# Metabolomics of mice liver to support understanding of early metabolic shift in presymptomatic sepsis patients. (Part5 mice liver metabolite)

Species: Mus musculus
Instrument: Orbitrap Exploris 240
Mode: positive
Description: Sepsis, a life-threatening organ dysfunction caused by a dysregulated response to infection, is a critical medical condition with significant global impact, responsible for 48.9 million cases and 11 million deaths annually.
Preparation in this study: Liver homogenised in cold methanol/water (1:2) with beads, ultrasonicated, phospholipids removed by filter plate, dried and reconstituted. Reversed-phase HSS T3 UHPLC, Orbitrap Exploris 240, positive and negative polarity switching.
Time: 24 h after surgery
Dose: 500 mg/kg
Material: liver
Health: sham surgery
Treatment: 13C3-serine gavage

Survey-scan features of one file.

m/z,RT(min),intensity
899.467,6.66,2.6e5
373.245,6.66,2.3e5
665.690,6.66,2.0e5
676.362,6.66,1.5e5
477.618,6.67,9.9e5
577.280,6.67,7.5e5
392.218,6.67,4.4e5
825.954,6.67,3.2e5
601.355,6.67,2.1e5
198.160,6.67,2.1e5
771.906,6.67,2.0e5
253.116,6.67,1.4e5
86.096,6.68,1.1e6
219.113,6.68,9.8e5
741.384,6.68,8.0e5
752.400,6.68,6.9e5
639.400,6.68,5.9e5
565.303,6.68,4.8e5
828.960,6.68,4.6e5
463.751,6.68,3.8e5
702.378,6.68,3.7e5
807.925,6.68,3.3e5
829.209,6.68,3.1e5
416.249,6.68,2.3e5
784.071,6.68,1.9e5
663.367,6.68,1.9e5
143.107,6.68,1.9e5
803.425,6.68,1.0e5
582.809,6.69,1.1e6
776.409,6.69,9.2e5
239.137,6.69,9.2e5
703.903,6.69,8.8e5
202.086,6.69,8.6e5
582.559,6.69,8.4e5
375.130,6.69,8.3e5
146.118,6.69,7.7e5
360.212,6.69,7.4e5
469.607,6.69,6.7e5
289.116,6.69,5.6e5
811.745,6.69,5.2e5
209.054,6.69,4.5e5
381.213,6.69,4.0e5
397.112,6.69,3.8e5
452.244,6.69,3.6e5
179.063,6.69,3.3e5
583.311,6.69,3.2e5
845.427,6.69,2.6e5
366.202,6.69,1.2e5
354.200,6.70,8.8e5
493.621,6.70,6.7e5
670.851,6.70,6.6e5
581.326,6.70,6.6e5
586.314,6.70,4.9e5
336.138,6.70,4.1e5
643.357,6.70,3.9e5
554.811,6.70,3.7e5
674.051,6.70,3.6e5
647.841,6.70,3.2e5
781.414,6.70,2.9e5
701.878,6.70,2.1e5
622.345,6.70,2.0e5
494.290,6.70,2.0e5
838.673,6.70,1.9e5
592.315,6.70,1.8e5
165.091,6.70,1.4e5
257.150,6.71,1.0e6
275.160,6.71,7.6e5
481.295,6.71,6.5e5
295.115,6.71,5.9e5
703.431,6.71,5.2e5
559.344,6.71,4.0e5
586.063,6.71,3.9e5
702.715,6.71,2.8e5
602.666,6.71,2.6e5
73.065,6.71,2.3e5
723.604,6.71,1.9e5
536.796,6.71,1.8e5
720.653,6.71,1.3e5
430.266,6.71,1.2e5
334.179,6.71,1.0e5
275.113,6.73,6.5e5
730.406,6.73,3.8e5
407.265,6.73,3.5e5
670.916,6.73,3.1e5
680.393,6.73,2.3e5
417.234,6.73,2.2e5
393.756,6.73,1.7e5
696.624,6.73,1.7e5
578.341,6.73,1.3e5
117.055,6.73,1.1e5
318.181,6.74,1.0e6
703.610,6.74,7.3e5
703.860,6.74,6.5e5
728.871,6.74,4.7e5
186.149,6.74,4.6e5
357.215,6.74,4.4e5
937.478,6.74,4.3e5
703.356,6.74,4.0e5
713.422,6.74,3.8e5
694.027,6.74,3.1e5
730.574,6.74,3.1e5
971.492,6.74,2.9e5
728.623,6.74,2.5e5
633.369,6.74,2.5e5
797.439,6.74,1.8e5
524.829,6.74,1.7e5
928.828,6.74,1.7e5
696.874,6.74,1.7e5
610.325,6.74,1.4e5
698.351,6.74,1.1e5
765.168,6.75,8.0e5
525.298,6.75,7.1e5
518.291,6.75,6.7e5
593.667,6.75,6.6e5
764.918,6.75,6.1e5
261.144,6.75,5.2e5
340.260,6.75,5.1e5
764.668,6.75,4.6e5
206.154,6.75,4.4e5
473.961,6.75,4.0e5
755.898,6.75,3.0e5
566.810,6.75,3.0e5
123.117,6.75,2.9e5
480.587,6.75,2.7e5
310.150,6.75,2.6e5
309.181,6.75,2.5e5
107.085,6.75,2.2e5
243.170,6.75,2.1e5
662.886,6.75,1.7e5
658.987,6.75,1.5e5
566.352,6.76,1.1e6
132.102,6.76,8.3e5
273.121,6.76,8.1e5
588.994,6.76,7.4e5
710.439,6.76,7.4e5
180.102,6.76,7.3e5
86.096,6.76,5.3e5
245.150,6.76,4.6e5
881.521,6.76,3.7e5
595.345,6.76,3.2e5
849.473,6.76,3.2e5
626.356,6.76,2.4e5
498.293,6.76,2.4e5
815.431,6.76,2.3e5
790.182,6.76,2.1e5
746.397,6.76,1.9e5
727.385,6.76,1.4e5
190.086,6.76,1.1e5
718.737,6.76,1.1e5
301.152,6.77,1.1e6
362.208,6.77,8.7e5
660.885,6.77,6.9e5
634.682,6.77,4.6e5
660.635,6.77,4.4e5
315.105,6.77,3.9e5
233.102,6.77,3.2e5
799.760,6.77,3.2e5
913.444,6.77,2.1e5
913.279,6.77,2.1e5
293.123,6.77,1.9e5
790.430,6.77,1.6e5
530.330,6.78,5.4e5
782.955,6.78,4.5e5
472.782,6.78,3.3e5
676.756,6.78,3.2e5
613.333,6.78,3.0e5
797.102,6.78,1.3e5
193.143,6.79,5.1e5
577.641,6.79,4.0e5
768.429,6.79,4.0e5
655.351,6.79,2.9e5
215.125,6.79,2.5e5
607.339,6.79,2.2e5
676.361,6.79,1.9e5
789.417,6.79,1.1e5
352.221,6.80,8.4e5
592.690,6.80,6.5e5
643.661,6.80,5.9e5
677.857,6.80,5.9e5
306.145,6.80,5.4e5
642.394,6.80,5.3e5
423.258,6.80,4.0e5
521.970,6.80,3.7e5
617.674,6.80,3.5e5
640.327,6.80,3.5e5
529.279,6.80,2.7e5
117.091,6.80,2.3e5
299.139,6.80,2.1e5
682.665,6.80,1.8e5
608.005,6.80,1.4e5
127.075,6.80,1.0e5
318.181,6.81,1.1e6
847.468,6.81,8.4e5
565.314,6.81,4.7e5
533.314,6.81,4.2e5
792.093,6.81,2.7e5
792.390,6.81,2.4e5
394.233,6.81,2.0e5
835.455,6.81,1.9e5
801.427,6.81,1.3e5
839.473,6.83,1.1e6
608.386,6.83,8.9e5
249.127,6.83,8.5e5
792.190,6.83,4.0e5
681.704,6.83,3.9e5
803.446,6.83,3.4e5
773.422,6.83,3.4e5
567.311,6.83,2.9e5
773.222,6.83,2.8e5
879.988,6.83,2.2e5
836.439,6.83,1.9e5
859.460,6.83,1.6e5
115.075,6.83,1.1e5
101.060,6.83,1.0e5
696.596,6.84,1.0e6
854.476,6.84,1.0e6
696.995,6.84,9.3e5
870.744,6.84,8.0e5
569.986,6.84,7.1e5
188.128,6.84,6.9e5
441.250,6.84,6.9e5
580.664,6.84,6.5e5
697.197,6.84,5.9e5
870.494,6.84,5.5e5
696.396,6.84,5.1e5
498.832,6.84,4.7e5
652.012,6.84,4.2e5
399.696,6.84,4.1e5
604.345,6.84,3.5e5
153.091,6.84,2.8e5
152.107,6.84,2.6e5
433.248,6.84,2.6e5
937.519,6.84,2.5e5
811.430,6.84,2.4e5
202.144,6.84,2.2e5
557.304,6.84,2.2e5
937.351,6.84,2.1e5
125.096,6.84,2.1e5
703.139,6.84,1.6e5
123.080,6.84,1.1e5
714.387,6.85,5.6e5
631.818,6.85,4.5e5
803.732,6.85,4.5e5
803.590,6.85,4.4e5
387.261,6.85,4.1e5
232.154,6.85,3.1e5
758.917,6.85,3.0e5
803.874,6.85,2.5e5
804.021,6.85,2.4e5
302.207,6.85,2.3e5
865.467,6.85,2.0e5
211.133,6.85,1.8e5
515.737,6.86,8.9e5
668.113,6.86,6.6e5
668.363,6.86,5.0e5
806.927,6.86,2.7e5
890.145,6.86,2.0e5
141.091,6.86,1.7e5
804.162,6.86,1.3e5
571.357,6.87,1.1e6
226.141,6.87,1.0e6
155.107,6.87,8.5e5
521.240,6.87,8.3e5
320.161,6.87,6.8e5
652.412,6.87,6.2e5
683.381,6.87,5.0e5
350.207,6.87,4.7e5
173.117,6.87,4.5e5
472.313,6.87,3.8e5
506.283,6.87,2.9e5
690.360,6.87,2.3e5
372.189,6.87,2.2e5
548.328,6.87,1.7e5
407.229,6.87,1.5e5
607.819,6.88,6.1e5
607.568,6.88,5.4e5
435.215,6.88,5.3e5
781.434,6.88,4.0e5
109.101,6.88,4.0e5
664.390,6.88,3.9e5
703.291,6.88,3.3e5
703.392,6.88,3.3e5
708.067,6.88,3.1e5
809.752,6.88,3.0e5
695.371,6.88,2.4e5
920.065,6.88,2.0e5
806.676,6.88,1.8e5
118.979,6.88,1.0e5
718.722,6.89,9.4e5
443.287,6.89,9.3e5
381.211,6.89,8.3e5
757.144,6.89,7.4e5
594.807,6.89,7.1e5
781.095,6.89,6.5e5
781.206,6.89,6.1e5
756.895,6.89,5.2e5
761.423,6.89,5.1e5
245.150,6.89,4.9e5
781.320,6.89,4.7e5
878.474,6.89,3.5e5
805.184,6.89,3.3e5
571.068,6.89,3.2e5
373.245,6.89,3.2e5
95.085,6.89,3.1e5
703.189,6.89,3.1e5
741.908,6.89,2.9e5
873.488,6.89,2.8e5
781.546,6.89,2.8e5
708.714,6.90,9.4e5
613.362,6.90,6.6e5
316.223,6.90,5.7e5
696.870,6.90,5.1e5
571.319,6.90,3.5e5
878.601,6.90,3.5e5
805.310,6.90,3.2e5
241.068,6.90,2.2e5
756.398,6.90,2.2e5
338.205,6.90,2.1e5
819.958,6.90,1.5e5
309.181,6.91,1.0e6
530.355,6.91,4.3e5
173.081,6.91,4.1e5
696.438,6.91,3.6e5
636.694,6.91,3.4e5
478.264,6.91,2.7e5
592.360,6.91,2.4e5
146.118,6.93,6.5e5
556.758,6.93,5.9e5
402.266,6.93,3.6e5
624.349,6.93,3.0e5
811.874,6.93,2.3e5
717.150,6.93,2.1e5
128.107,6.93,1.4e5
169.086,6.93,1.4e5
237.170,6.93,1.1e5
399.260,6.94,8.0e5
831.793,6.94,7.5e5
463.726,6.94,7.5e5
530.301,6.94,5.5e5
364.222,6.94,5.5e5
863.765,6.94,4.7e5
343.165,6.94,4.2e5
689.712,6.94,4.2e5
665.713,6.94,3.2e5
624.097,6.94,2.7e5
832.465,6.94,2.7e5
656.351,6.94,2.4e5
421.243,6.94,2.4e5
503.228,6.94,1.9e5
628.368,6.94,1.8e5
276.181,6.95,1.0e6
539.645,6.95,9.4e5
808.964,6.95,8.0e5
540.213,6.95,7.2e5
812.757,6.95,5.4e5
379.249,6.95,4.9e5
627.367,6.95,4.8e5
360.213,6.95,4.7e5
586.322,6.95,4.0e5
690.381,6.95,3.9e5
435.260,6.95,3.9e5
734.909,6.95,3.8e5
498.804,6.95,3.2e5
332.218,6.95,3.1e5
370.736,6.95,2.6e5
298.163,6.95,2.6e5
747.409,6.95,2.2e5
734.657,6.95,2.1e5
593.682,6.96,9.9e5
768.702,6.96,8.5e5
615.364,6.96,4.6e5
294.179,6.96,4.5e5
615.564,6.96,4.2e5
227.175,6.96,3.4e5
115.075,6.96,3.0e5
408.250,6.96,2.1e5
380.218,6.96,1.9e5
735.416,6.96,1.2e5
301.152,6.97,1.1e6
798.415,6.97,7.6e5
180.102,6.97,5.5e5
933.466,6.97,4.3e5
933.406,6.97,4.1e5
933.524,6.97,4.1e5
933.642,6.97,4.0e5
933.346,6.97,3.0e5
798.164,6.97,2.6e5
933.230,6.97,2.5e5
615.164,6.97,2.3e5
84.960,6.97,2.3e5
771.658,6.97,1.9e5
514.324,6.98,6.6e5
401.262,6.98,6.3e5
346.234,6.98,5.1e5
536.338,6.98,4.8e5
435.240,6.98,4.2e5
415.292,6.98,3.9e5
639.845,6.98,3.8e5
933.289,6.98,3.3e5
842.441,6.98,3.1e5
